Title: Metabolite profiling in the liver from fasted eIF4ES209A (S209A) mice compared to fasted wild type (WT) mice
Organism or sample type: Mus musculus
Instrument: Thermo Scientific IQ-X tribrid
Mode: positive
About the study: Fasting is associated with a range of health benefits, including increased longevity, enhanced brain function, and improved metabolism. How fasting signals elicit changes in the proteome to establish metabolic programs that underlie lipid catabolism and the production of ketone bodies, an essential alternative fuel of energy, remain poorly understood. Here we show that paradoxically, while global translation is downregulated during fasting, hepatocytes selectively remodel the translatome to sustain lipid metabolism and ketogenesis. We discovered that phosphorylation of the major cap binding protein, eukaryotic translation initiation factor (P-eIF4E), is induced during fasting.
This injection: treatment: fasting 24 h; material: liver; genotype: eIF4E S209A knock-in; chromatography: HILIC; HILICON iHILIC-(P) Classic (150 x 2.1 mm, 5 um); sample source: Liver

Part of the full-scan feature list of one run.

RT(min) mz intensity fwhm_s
6.98 555.131 2.4e5 19
6.98 680.146 1.6e5 19
6.98 604.130 6.5e4 7
6.98 930.175 6.1e4 16
6.98 96.281 5.2e4 7
6.98 384.151 5.1e4 10
6.98 704.149 4.9e4 7
6.98 238.094 4.8e4 6
6.98 193.068 4.3e4 6
6.98 760.173 3.9e4 6
7.00 805.160 1.1e5 19
7.00 773.078 8.4e4 18
7.00 447.051 6.2e4 6
7.00 630.620 6.1e4 9
7.00 340.108 5.9e4 7
7.00 369.152 4.8e4 9
7.00 699.577 4.0e4 13
7.03 269.117 3.1e5 10
7.03 126.013 1.5e5 15
7.03 171.077 1.5e5 9
7.03 246.097 9.2e4 7
7.03 208.073 7.2e4 10
7.03 126.395 6.0e4 16
7.03 293.125 5.6e4 9
7.03 189.100 4.9e4 10
7.03 332.076 3.8e4 7
7.05 126.016 5.5e5 10
7.05 284.080 2.6e5 18
7.05 251.025 2.0e5 12
7.05 830.630 8.4e4 10
7.05 158.154 7.6e4 34
7.05 745.139 7.2e4 10
7.05 870.154 6.3e4 9
7.05 349.080 4.7e4 10
7.05 159.113 4.4e4 9
7.05 955.644 4.1e4 9
7.05 190.071 3.7e4 7
7.08 189.087 4.1e5 12
7.08 148.097 3.9e5 9
7.08 233.113 3.7e5 10
